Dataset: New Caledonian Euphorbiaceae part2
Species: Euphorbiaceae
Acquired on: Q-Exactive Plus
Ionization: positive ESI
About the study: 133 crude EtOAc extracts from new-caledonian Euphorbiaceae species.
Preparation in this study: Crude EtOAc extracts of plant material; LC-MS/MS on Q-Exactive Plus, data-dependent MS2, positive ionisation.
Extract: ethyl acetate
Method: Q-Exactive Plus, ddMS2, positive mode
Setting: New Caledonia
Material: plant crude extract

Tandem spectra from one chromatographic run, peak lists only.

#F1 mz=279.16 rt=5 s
{"masses": [57.0707,80.9229,149.0233,219.0552], "heights": [3,3,100,4]}

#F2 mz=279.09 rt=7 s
{"masses": [50.0811,52.4317,52.5989,53.2074,57.2855,61.8611,64.8000,66.1536,76.5764,90.5398,92.5992,149.0234,161.4045,219.0573,275.4772,279.0927], "heights": [3,4,3,4,4,4,34,4,4,4,4,100,4,5,4,24]}

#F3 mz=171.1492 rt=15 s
{"masses": [72.0449,83.0860,89.0714,171.1492], "heights": [72,24,100,88]}

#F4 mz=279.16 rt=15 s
{"masses": [57.0705,71.0862,149.0233,219.0572], "heights": [4,6,100,5]}

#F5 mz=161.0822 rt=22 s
{"masses": [54.0346,67.0295,68.0501,69.0454,70.0441,79.0295,92.0500,93.0452,95.0608,96.0451,108.0560,111.0555,119.0605,119.0858,120.0559,121.0640,134.0712,161.0823], "heights": [13,4,40,9,3,8,5,63,16,24,5,6,18,4,68,25,23,100]}

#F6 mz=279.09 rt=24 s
{"masses": [57.0705,71.0862,149.0233,219.0570,279.0933], "heights": [5,4,100,6,28]}

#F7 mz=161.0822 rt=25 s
{"masses": [54.0345,63.8976,63.9012,67.0298,68.0502,79.0296,92.0500,93.0451,95.0608,96.0447,108.0558,111.0550,119.0607,119.0855,120.0558,121.0636,134.0714,161.0825], "heights": [16,46,18,6,52,7,6,85,19,20,6,14,31,5,89,35,22,100]}

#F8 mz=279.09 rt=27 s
{"masses": [57.0707,149.0233,179.9363,201.0460,219.0565,279.0941], "heights": [6,100,4,6,8,31]}

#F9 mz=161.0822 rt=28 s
{"masses": [54.0346,67.0297,68.0501,69.0454,71.0335,79.0296,92.0499,93.0452,94.0532,95.0608,96.0446,107.0607,111.0555,119.0605,120.0558,121.0636,134.0715,161.0822], "heights": [15,6,43,7,3,14,8,72,3,17,22,5,7,16,84,21,21,100]}

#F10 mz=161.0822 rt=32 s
{"masses": [54.0344,63.0859,68.0501,69.0453,79.0296,93.0451,95.0612,96.0447,105.0704,107.0609,119.0606,120.0559,121.0636,134.0711,137.0996,161.0823], "heights": [10,4,27,6,6,62,8,8,5,6,26,73,21,21,5,100]}

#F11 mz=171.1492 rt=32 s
{"masses": [72.0450,83.0862,89.0714,145.0612,171.1491], "heights": [62,19,100,4,70]}

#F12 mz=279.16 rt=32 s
{"masses": [63.9010,63.9046,71.0862,81.0825,123.1537,149.0235,219.0566], "heights": [14,70,6,5,4,100,5]}

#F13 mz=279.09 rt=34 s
{"masses": [57.0708,110.9232,149.0233,150.0270,226.2117,240.0648,264.9217,279.0934], "heights": [3,3,100,4,3,3,4,16]}

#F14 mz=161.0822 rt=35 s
{"masses": [54.0345,66.0348,67.0299,67.0660,68.0501,69.0453,79.0294,92.0502,93.0452,95.0608,96.0448,105.0697,111.0551,119.0603,120.0559,121.0639,134.0717,161.0821], "heights": [9,3,6,4,31,4,9,8,75,18,22,3,3,8,71,29,16,100]}

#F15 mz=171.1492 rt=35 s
{"masses": [72.0450,83.0860,89.0714,116.9388,171.1490], "heights": [74,14,100,7,81]}

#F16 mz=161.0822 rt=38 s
{"masses": [54.0345,67.0296,68.0501,69.0455,79.0295,83.1127,92.0499,93.0451,95.0608,96.0448,108.0560,111.0551,119.0604,119.0859,120.0558,121.0640,134.0715,161.0823], "heights": [9,6,47,6,11,5,10,78,11,27,6,5,21,8,92,45,32,100]}

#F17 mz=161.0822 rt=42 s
{"masses": [54.0344,65.0098,67.0297,68.0501,79.0297,92.0496,93.0452,94.0482,95.0605,96.0446,107.0614,108.0555,111.0556,119.0603,120.0558,121.0636,134.0717,161.0824], "heights": [9,4,7,36,8,7,69,4,17,26,5,5,7,19,85,28,21,100]}

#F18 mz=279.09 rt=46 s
{"masses": [57.0707,71.0863,149.0234,192.1959,219.0575,279.0933], "heights": [5,4,100,4,6,20]}

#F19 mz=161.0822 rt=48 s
{"masses": [54.0346,67.0297,68.0501,69.0454,79.0296,92.0499,93.0452,95.0608,96.0448,107.0607,108.0560,111.0556,119.0606,120.0558,121.0639,134.0713,136.0506,161.0822], "heights": [9,7,38,8,19,9,64,19,24,6,7,9,18,82,27,19,5,100]}

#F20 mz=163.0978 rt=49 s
{"masses": [54.0345,68.0501,80.0372,81.0452,82.0530,95.0607,97.0763,107.0607,113.9637,120.0557,121.0635,121.0761,122.0714,123.0798,136.0868,140.0816,146.0709,163.0975], "heights": [100,2,2,81,5,9,4,2,4,2,9,5,74,7,25,7,3,80]}

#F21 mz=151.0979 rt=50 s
{"masses": [61.0114,67.0296,68.0330,68.0500,69.0453,69.9928,83.0608,109.0510,109.0769,110.0466,110.0715,110.0833,111.0793,122.0712,124.0869,128.9712,134.0712,151.0975], "heights": [7,33,16,15,46,6,7,4,11,7,41,7,93,5,14,6,9,100]}

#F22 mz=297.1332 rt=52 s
{"masses": [109.0651,121.0651,135.0804,147.0805,149.0960,159.1166,161.0595,161.0956,163.0388,177.0908,179.0701,187.1113,203.1063,205.0858,215.1065,221.1169,233.1169,279.1222], "heights": [35,23,27,28,42,25,54,30,81,29,25,39,21,100,32,31,39,25]}

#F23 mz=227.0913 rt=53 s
{"masses": [93.0703,103.0545,107.0494,121.0650,131.0493,137.0597,140.0468,149.0597,159.0442,167.0039,167.0702,168.0736,177.0546,209.0808], "heights": [3,4,3,12,5,9,3,19,5,4,100,6,23,2]}

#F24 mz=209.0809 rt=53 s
{"masses": [79.0216,103.0546,107.0496,121.0650,131.0492,134.9199,149.0598,159.0440,167.9536,177.0546,178.0583,185.9277,185.9641,186.9273,191.0698,194.0576,203.9382,209.0809], "heights": [6,15,8,27,20,9,49,23,10,100,7,10,13,8,7,7,22,28]}

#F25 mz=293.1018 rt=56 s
{"masses": [95.0495,123.0442,135.0805,145.0650,145.1012,147.0806,155.0855,157.1007,159.0802,163.0753,165.0910,173.0960,183.0803,185.0961,201.0909,208.0730,209.0808,229.0856], "heights": [17,12,10,12,13,10,8,9,11,100,13,19,13,11,23,15,11,13]}

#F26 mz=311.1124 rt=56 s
{"masses": [95.0493,135.0802,145.1012,147.0804,159.0801,161.0595,163.0752,165.0910,173.0962,179.0704,183.0803,185.0961,201.0907,207.0648,208.0733,209.0807,229.0859,247.0959], "heights": [17,10,16,13,11,11,100,11,23,13,14,15,30,11,19,10,18,14]}

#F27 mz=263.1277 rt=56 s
{"masses": [99.0807,105.0701,131.0856,143.0854,147.0439,147.0806,149.0957,159.0803,161.1326,165.0546,171.1168,175.1116,187.1112,189.1273,199.1117,217.1222,245.1168,263.1278], "heights": [23,20,85,44,28,23,24,31,20,100,59,23,20,41,58,82,25,26]}

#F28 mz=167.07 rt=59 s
{"masses": [61.0113,64.0857,72.9378,78.0139,79.0218,90.9480,116.9094,123.0442,134.9198,139.0002,141.0160,142.9669,143.9672,149.0233,150.9510,152.9303,157.0109,167.0702], "heights": [17,4,5,7,24,8,9,8,47,15,12,16,8,4,4,13,72,100]}

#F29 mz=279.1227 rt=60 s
{"masses": [61.0112,62.0192,85.0289,87.0442,123.0440,147.0801,149.0231,149.0959,159.0800,161.0960,173.0963,175.1119,177.0918,187.1116,205.0864,215.1071,219.0569,233.1172], "heights": [35,9,20,16,7,34,100,38,31,7,7,7,8,6,16,7,16,48]}

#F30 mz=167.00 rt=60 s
{"masses": [61.0113,71.9298,72.9377,78.0139,79.0217,88.9530,90.9481,116.9092,120.0807,123.0441,134.9197,139.0002,141.0160,142.9668,143.9670,150.9509,152.9301,157.0108], "heights": [24,8,6,8,30,8,9,12,6,5,61,19,14,34,10,6,14,100]}

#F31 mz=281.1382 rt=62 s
{"masses": [121.0649,131.0852,135.0803,159.0803,161.0596,161.0958,163.1113,175.1113,179.1063,189.1273,199.1114,203.1062,205.1228,217.1223,221.1170,235.1325,245.1172,263.1277], "heights": [34,36,57,47,31,50,35,47,31,52,40,59,40,73,60,35,34,100]}

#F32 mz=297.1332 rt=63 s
{"masses": [121.0649,121.1013,131.0853,145.1012,149.0960,159.0804,159.1167,161.0959,169.1009,173.0961,187.1116,205.1222,215.1064,233.1167,236.9833,261.1117,279.1224,297.1332], "heights": [25,25,19,36,100,22,54,18,19,21,65,28,69,46,18,34,23,31]}

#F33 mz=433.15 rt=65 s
{"masses": [175.0364,236.0652,270.8414,314.8771,433.1462], "heights": [100,5,4,4,96]}

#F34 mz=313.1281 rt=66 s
{"masses": [64.0038,133.1010,137.0596,149.0960,161.0959,163.0753,165.0909,175.1119,185.0960,187.1113,191.0700,203.1064,210.0880,211.0959,213.0919,231.1014,249.1118,277.1067], "heights": [37,17,34,23,55,23,100,26,29,21,29,43,31,28,23,55,21,23]}

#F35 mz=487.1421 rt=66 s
{"masses": [171.0254,239.8833,317.0842,487.1405], "heights": [3,3,14,100]}

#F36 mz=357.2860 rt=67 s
{"masses": [96.0811,113.1076,114.0916,115.0947,131.1179,137.0598,209.1648,226.1913,227.1753,228.1791,244.2018,245.2054,322.2486,339.2750,340.2590,341.2619,357.2858], "heights": [17,5,95,3,33,2,23,9,100,6,57,3,11,13,33,4,50]}

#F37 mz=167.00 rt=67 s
{"masses": [61.0113,71.9298,78.0139,79.0218,88.9531,90.9482,107.0858,116.9095,120.0806,123.0054,134.9198,139.0003,141.0159,142.9668,143.9667,149.0231,152.9303,157.0109], "heights": [24,6,5,28,8,7,5,11,6,5,54,21,15,37,10,6,13,100]}

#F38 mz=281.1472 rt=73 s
{"masses": [52.9277,61.0112,64.0847,79.0216,149.0232,150.0263,153.0999,161.9994,217.2279,263.1249,281.1470], "heights": [1,1,10,1,1,1,21,1,1,1,100]}

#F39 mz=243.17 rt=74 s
{"masses": [84.9601,85.0652,113.0599,114.0915,115.0948,131.1179,140.0466,181.0496,208.1332], "heights": [3,37,25,100,4,12,2,2,3]}

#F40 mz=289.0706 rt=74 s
{"masses": [93.0340,111.0444,123.0442,127.0391,135.0441,136.0475,137.0237,139.0390,149.0234,151.0390,163.0389,231.0653,241.0492,259.0596,261.0762,271.0603], "heights": [4,21,36,6,100,4,3,39,19,27,6,19,4,8,4,5]}

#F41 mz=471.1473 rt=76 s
{"masses": [64.0916,80.0249,94.8964,127.0365,176.0446,214.7701,317.0840,339.1045,471.1469], "heights": [18,1,1,1,2,1,8,2,100]}

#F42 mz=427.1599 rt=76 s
{"masses": [95.0495,111.0443,123.0440,139.0387,145.0645,147.0803,159.0803,173.0958,183.0801,185.0965,187.0753,201.0907,211.0751,213.0914,215.0704,225.0909,229.0858,275.0918], "heights": [100,56,82,69,48,41,49,61,55,44,61,85,59,45,40,46,72,42]}

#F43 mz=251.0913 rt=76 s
{"masses": [55.0185,146.0722,151.0755,161.0598,162.0674,165.0911,174.0674,177.0909,179.0701,189.0550,190.0622,191.0702,192.0739,193.0859,204.0779,205.0857,221.0805,233.0806], "heights": [18,6,14,6,9,10,16,23,11,8,10,100,10,13,27,26,7,44]}

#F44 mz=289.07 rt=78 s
{"masses": [123.0444,124.0467,135.0443,139.0391,145.0286,151.0392,159.0442,163.0391,187.0390,197.0598,205.0497,225.0548,243.0648,245.0446], "heights": [100,4,3,28,4,5,2,39,6,3,7,2,3,11]}

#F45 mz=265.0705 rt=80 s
{"masses": [64.0175,97.0288,127.0392,139.0390,142.9504,163.0390,173.0598,177.0546,191.0703,201.0546,203.0337,205.0495,219.0651,221.0445,222.0478,229.0496,247.0606,265.0706], "heights": [11,9,10,30,14,6,7,12,11,11,12,9,13,100,6,14,12,90]}

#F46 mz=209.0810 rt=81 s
{"masses": [75.0447,91.0547,93.0340,93.0704,103.0546,106.0417,121.0650,125.0599,131.0494,149.0598,153.0909,159.0442,163.0752,177.0547,178.0585,181.0859,191.0704,209.0806], "heights": [8,15,22,14,15,42,75,15,19,100,12,20,8,90,8,10,9,24]}

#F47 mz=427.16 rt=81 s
{"masses": [97.0287,133.0647,135.0441,135.0803,137.0598,153.0546,159.0806,161.0598,175.0755,185.0960,189.0911,197.0958,201.0909,203.0703,211.1116,223.1117,225.0914,239.1069], "heights": [33,30,71,30,35,81,36,32,100,35,30,41,31,51,39,31,42,45]}

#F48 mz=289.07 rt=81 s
{"masses": [111.0080,123.0442,124.0469,135.0443,139.0389,145.0283,151.0387,163.0388,187.0387,205.0496,245.0445], "heights": [2,100,4,3,24,3,5,37,4,8,6]}

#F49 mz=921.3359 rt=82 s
{"masses": [64.0858,64.0897,205.0470,206.0503,266.0759,267.0814,451.1570,452.1597,463.1574,464.1578,481.1678,482.1728,493.1681,494.1698], "heights": [5,8,49,4,23,6,50,6,20,3,100,14,53,8]}

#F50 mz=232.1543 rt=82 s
{"masses": [55.0550,69.0706,83.0497,96.0811,101.0600,114.0916,115.0756,115.0949,132.1019,214.1436], "heights": [5,3,2,4,5,100,3,4,19,26]}

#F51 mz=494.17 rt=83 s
{"masses": [205.0471,206.0505,266.0759,267.0804,494.1728], "heights": [100,19,12,3,3]}

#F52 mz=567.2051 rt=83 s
{"masses": [64.0429,205.0471,206.0506,218.0547,249.0730,266.0753,279.0837,293.0994,307.1151,308.1186,323.1108,567.2049], "heights": [3,100,5,3,4,5,11,27,31,2,2,10]}

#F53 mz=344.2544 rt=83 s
{"masses": [64.0940,89.0602,96.0812,114.0916,115.0949,131.1179,214.1436,227.1752,228.1593,244.2018,326.2436,327.2263], "heights": [2,2,6,100,3,18,3,32,11,12,13,11]}

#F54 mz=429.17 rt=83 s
{"masses": [69.0342,95.0495,111.0443,121.0650,123.0441,133.0652,135.0442,137.0601,161.0598,162.0630,163.0391,173.0963,174.0996,177.0542,201.0911,202.0945,230.0894,248.1003], "heights": [70,100,96,62,65,79,55,69,98,46,53,73,65,47,79,99,76,49]}

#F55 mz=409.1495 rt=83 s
{"masses": [69.0341,95.0495,109.0651,111.0443,121.0649,125.0599,135.0440,137.0599,149.0598,151.0390,153.0550,161.0597,165.0550,167.0704,173.0961,177.0548,201.0908,229.0863], "heights": [33,41,31,57,46,100,54,48,47,78,33,50,48,29,45,48,42,35]}

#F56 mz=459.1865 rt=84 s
{"masses": [59.0498,63.9699,89.0600,95.0495,111.0443,113.0601,133.0649,147.0806,169.0499,175.0753,177.0908,211.1122,239.1067,257.1174,267.0997,285.1125,299.1284,377.1600], "heights": [63,98,55,66,82,49,65,52,68,57,92,98,100,69,83,73,47,54]}

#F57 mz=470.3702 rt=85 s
{"masses": [64.0915,96.0812,113.1078,114.0916,131.1180,209.1647,226.1914,227.1753,228.1593,228.1790,244.2018,322.2487,339.2751,340.2589,357.2858,452.3596,453.3433,470.3701], "heights": [7,22,8,100,21,49,21,91,13,6,48,39,15,48,54,22,27,49]}

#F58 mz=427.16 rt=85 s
{"masses": [95.0495,111.0443,137.0598,159.0803,161.0596,173.0958,175.0754,177.0546,185.0963,201.0909,213.0909,225.1269,227.1064,229.0859,255.1014,269.1167,297.1118,337.1279], "heights": [74,68,70,62,79,71,59,64,73,100,57,62,60,63,60,90,64,78]}

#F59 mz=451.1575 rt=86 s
{"masses": [100.1402,322.7890,330.1907,367.1654,425.4387,451.1566], "heights": [2,2,2,2,2,100]}

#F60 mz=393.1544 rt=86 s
{"masses": [69.0341,159.0804,161.0961,175.0755,183.0807,185.0961,187.0754,201.0911,203.0700,211.1114,213.0913,223.1120,225.1272,241.1223,251.1065,253.1218,269.1169,297.1122], "heights": [64,55,50,81,49,66,54,52,64,65,54,67,100,66,74,64,91,62]}

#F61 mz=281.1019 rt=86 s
{"masses": [55.0186,81.0340,137.0597,153.0183,176.0832,181.0860,191.0703,192.0780,204.0780,205.0495,206.0574,219.0651,220.0727,221.0806,233.0442,234.0884,235.0963,263.0912], "heights": [15,100,15,17,13,15,33,18,36,13,18,17,26,63,11,26,27,30]}

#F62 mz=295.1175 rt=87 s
{"masses": [121.0650,135.0806,139.0754,145.1012,147.0804,151.1118,161.0960,165.0547,165.0910,175.0753,175.1115,179.0705,179.1065,181.1223,189.0910,207.1016,221.1171,295.1174], "heights": [9,11,41,9,10,88,12,100,13,11,10,11,20,21,26,73,20,30]}

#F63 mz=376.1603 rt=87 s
{"masses": [109.0651,137.0597,145.0496,151.1115,155.0702,165.0546,175.0753,179.1065,181.1222,189.0911,193.0858,207.1013,217.0859,221.1169,235.0963,249.1124,263.0913,295.1175], "heights": [24,32,92,14,65,14,16,15,14,23,17,40,26,13,20,13,27,100]}

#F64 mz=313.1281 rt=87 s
{"masses": [135.0808,145.1013,149.0963,161.0962,163.0755,163.1118,173.0964,175.0757,177.0548,179.1068,180.1147,189.0912,191.0707,191.1066,203.1067,207.1018,217.0861,219.1017], "heights": [39,68,44,36,76,50,61,34,33,57,70,72,30,75,34,44,45,100]}

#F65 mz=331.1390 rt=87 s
{"masses": [109.0652,137.0599,145.0499,147.0806,149.0962,151.1117,155.0707,161.0962,163.0759,165.0550,175.0756,177.0911,179.1067,189.0912,203.0711,207.1017,217.0861,295.1186], "heights": [51,40,100,32,26,42,44,30,31,35,59,25,31,48,25,56,40,33]}

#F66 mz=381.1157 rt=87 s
{"masses": [287.0892,288.0925,301.1055,319.1153,320.1193,353.1214,363.1054,381.1158], "heights": [100,7,4,34,3,3,4,50]}

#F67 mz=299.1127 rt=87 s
{"masses": [81.0704,95.0496,109.0652,111.0443,127.0391,127.0753,137.0598,145.0496,155.0704,177.0913,178.0992,189.0907,192.0783,217.0858,219.1025,220.0728,235.0966,299.1125], "heights": [21,13,75,15,25,12,58,67,42,13,15,17,18,17,13,11,17,100]}

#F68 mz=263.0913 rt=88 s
{"masses": [81.0341,119.0857,121.0650,133.0649,137.0599,145.1013,147.0804,148.0883,149.0964,161.0962,171.0803,173.0960,175.0754,176.0795,177.0911,189.0911,193.0860,217.0857], "heights": [18,22,8,13,9,16,37,55,10,17,11,10,100,9,10,17,17,13]}

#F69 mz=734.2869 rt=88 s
{"masses": [137.0599,145.0498,155.0705,189.0917,207.1018,217.0859,233.1176,235.0966,245.0811,249.1127,263.0917,277.1074,281.1021,295.1181,296.1223,299.1151,313.1284,331.1389], "heights": [8,35,33,5,10,10,5,11,6,5,21,5,12,100,7,9,19,9]}

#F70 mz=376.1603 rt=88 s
{"masses": [109.0652,137.0601,145.0499,149.0964,151.1120,155.0706,165.0550,175.0757,179.1072,189.0914,191.1069,193.0864,207.1019,217.0864,235.0968,263.0918,295.1181,296.1212], "heights": [25,32,100,14,15,67,17,19,13,23,17,16,41,32,20,27,96,28]}

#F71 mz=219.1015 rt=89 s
{"masses": [69.0342,93.0703,105.0703,107.0859,121.0651,135.0806,145.1012,149.0599,149.0963,157.0108,158.0730,159.0067,163.1118,173.0963,177.0548,177.0910,191.1068,219.1017], "heights": [19,16,37,19,53,18,85,26,25,18,20,37,33,50,34,19,74,100]}

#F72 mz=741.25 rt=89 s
{"masses": [287.0890,288.0923,289.0947,319.1153,320.1186,321.1207,337.1251,338.1282,354.1252,363.1046,364.1076,381.1157,382.1192,382.1565,383.1210], "heights": [54,42,8,28,24,4,5,4,2,4,4,100,98,2,26]}

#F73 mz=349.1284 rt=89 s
{"masses": [95.0495,109.0653,121.0652,123.0440,137.0596,145.0497,149.0600,161.0598,163.0393,165.0549,177.0550,181.1010,193.0497,199.1118,227.1068,229.1223,245.1174,255.1009], "heights": [57,33,33,29,36,27,28,24,24,33,32,24,37,48,100,24,31,33]}

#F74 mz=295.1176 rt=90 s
{"masses": [135.0807,139.0754,151.1117,161.0959,163.0755,165.0546,165.0908,175.0752,175.1115,179.0704,179.1067,181.1221,189.0908,203.1071,207.1015,221.1167,234.9885,295.1180], "heights": [10,34,79,12,10,100,10,10,13,10,21,20,27,10,62,19,18,29]}
